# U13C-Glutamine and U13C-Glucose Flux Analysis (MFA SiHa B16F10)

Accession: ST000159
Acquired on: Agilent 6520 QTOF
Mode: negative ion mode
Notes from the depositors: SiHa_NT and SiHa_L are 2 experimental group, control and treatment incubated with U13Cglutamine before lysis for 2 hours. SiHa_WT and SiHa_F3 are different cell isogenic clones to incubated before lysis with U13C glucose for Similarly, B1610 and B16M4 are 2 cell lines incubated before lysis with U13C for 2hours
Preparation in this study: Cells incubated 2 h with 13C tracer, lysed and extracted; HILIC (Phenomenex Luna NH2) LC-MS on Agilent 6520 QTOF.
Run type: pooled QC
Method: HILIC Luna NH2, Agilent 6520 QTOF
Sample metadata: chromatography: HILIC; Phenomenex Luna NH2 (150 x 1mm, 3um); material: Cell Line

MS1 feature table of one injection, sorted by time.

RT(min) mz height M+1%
27.60 273.013 1.2e3 -
27.62 210.923 2.9e3 -
27.63 194.937 4.0e3 -
27.63 177.042 2.6e3 -
27.63 317.897 1.3e3 -
27.63 427.144 1.2e3 -
27.65 603.068 2.6e3 -
27.65 255.237 2.3e3 -
27.65 489.294 1.6e3 -
27.65 235.115 1.4e3 -
27.65 276.930 1.2e3 -
27.67 413.875 3.4e3 -
27.68 284.268 2.2e3 -
27.68 374.855 1.3e3 52
27.70 473.289 1.9e3 -
27.72 202.055 1.3e3 -
27.72 604.070 1.2e3 -
27.73 408.160 3.8e3 -
27.73 545.102 3.2e3 -
27.73 449.292 1.4e3 -
27.73 519.325 1.4e3 -
27.73 707.041 1.2e3 -
27.73 596.803 1.2e3 -
27.73 361.120 1.1e3 -
27.75 334.149 1.7e3 -
27.75 605.067 1.3e3 -
27.75 539.151 1.3e3 -
27.77 288.912 1.7e3 -
27.77 379.909 1.6e3 -
27.77 284.270 1.5e3 -
27.78 413.860 3.5e3 -
27.78 699.388 1.3e3 -
27.78 377.190 1.3e3 -
27.78 595.784 1.3e3 -
27.80 451.166 1.6e3 -
27.80 175.961 1.2e3 -
27.80 430.973 1.2e3 -
27.82 647.076 2.1e3 50
27.82 554.820 1.2e3 -
27.83 468.168 1.4e3 -
27.83 449.286 1.3e3 -
27.83 175.957 1.3e3 -
27.85 569.099 2.2e3 -
27.85 600.242 2.2e3 55
27.85 959.017 1.4e3 -
27.85 596.815 1.3e3 -
27.85 227.206 1.3e3 -
27.87 195.034 4.0e3 -
27.87 263.103 1.6e3 -
27.87 372.958 1.2e3 -
27.87 202.058 1.1e3 -
27.87 404.982 1.1e3 -
27.88 656.794 2.2e3 -
27.88 247.047 1.7e3 -
27.88 502.841 1.4e3 -
27.88 433.277 1.3e3 -
27.88 314.892 1.2e3 -
27.88 276.927 1.2e3 -
27.90 264.009 3.4e3 -
27.93 276.883 2.0e3 -
27.93 318.152 1.8e3 -
27.93 478.839 1.3e3 -
27.93 657.793 1.2e3 -
27.93 330.904 1.2e3 -
27.93 958.521 1.2e3 73
27.95 291.102 1.6e3 -
27.95 447.268 1.5e3 -
27.97 286.913 4.1e3 -
27.97 519.327 1.2e3 -
27.97 272.939 1.2e3 -
27.98 519.851 3.8e3 -
27.98 192.907 2.3e3 -
27.98 313.990 1.3e3 -
27.98 320.888 1.2e3 -
27.98 267.147 1.2e3 -
27.98 333.270 1.1e3 -
28.00 288.915 2.3e3 -
28.00 514.948 1.6e3 -
28.02 520.849 2.7e3 -
28.02 195.909 1.9e3 -
28.02 319.889 1.7e3 -
28.02 408.882 1.2e3 -
28.03 350.915 1.5e3 -
28.05 272.884 3.1e3 -
28.05 477.842 2.4e3 -
28.05 442.872 2.4e3 -
28.05 168.967 1.8e3 -
28.05 435.975 1.5e3 -
28.05 254.910 1.2e3 -
28.07 177.040 3.2e3 -
28.07 205.161 2.1e3 -
28.07 560.810 1.4e3 -
28.07 374.854 1.3e3 -
28.08 260.921 2.3e3 -
28.08 235.182 1.9e3 -
28.10 480.179 2.9e3 -
28.10 196.996 2.3e3 -
28.10 275.880 2.1e3 -
28.10 254.907 1.8e3 -
28.10 261.129 1.8e3 -
